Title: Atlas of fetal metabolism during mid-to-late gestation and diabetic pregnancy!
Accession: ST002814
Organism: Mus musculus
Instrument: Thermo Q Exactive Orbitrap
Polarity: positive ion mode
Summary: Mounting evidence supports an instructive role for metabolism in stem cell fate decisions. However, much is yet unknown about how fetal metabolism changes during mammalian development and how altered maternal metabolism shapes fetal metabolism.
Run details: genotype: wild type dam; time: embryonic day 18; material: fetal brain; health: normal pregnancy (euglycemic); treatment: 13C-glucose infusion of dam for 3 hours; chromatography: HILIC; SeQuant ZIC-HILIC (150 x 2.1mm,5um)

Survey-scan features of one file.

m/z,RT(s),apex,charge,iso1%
150.0497,291,5.5e4,-,-
172.0595,291,5.3e4,-,-
150.0440,291,5.2e4,-,-
217.1171,291,4.8e4,-,-
150.1055,291,4.7e4,-,-
338.1360,291,4.7e4,-,-
150.0477,291,3.6e4,-,-
427.1058,291,3.3e4,-,-
172.0394,291,3.1e4,-,-
405.1078,291,2.7e4,-,-
236.1116,291,2.4e4,-,-
420.1948,291,1.9e4,-,-
166.0523,291,1.8e4,-,-
418.1367,294,1.4e5,1,16
213.1222,294,1.4e5,1,15
400.1805,294,1.0e5,1,17
388.1873,294,4.9e4,-,-
102.0550,294,4.7e4,-,-
235.1639,294,3.7e4,-,-
176.1385,294,3.4e4,-,-
332.0947,294,3.0e4,-,-
132.1223,294,2.9e4,-,-
559.1471,294,2.8e4,-,-
439.1913,294,2.2e4,-,-
480.1732,294,1.8e4,-,-
74.0234,294,1.7e4,-,-
184.0631,294,1.7e4,-,-
133.0148,294,1.5e4,-,-
119.0158,298,1.1e5,-,-
118.0916,298,1.1e5,-,-
341.1335,298,6.5e4,1,20
502.1552,298,3.8e4,-,-
176.1273,298,1.9e4,-,-
238.1790,298,1.8e4,-,-
99.0553,298,1.7e4,-,-
270.0831,298,1.5e4,-,-
159.0756,298,1.5e4,-,-
272.0963,298,1.4e4,-,-
136.0421,301,7.9e4,-,-
118.1204,301,6.4e4,-,-
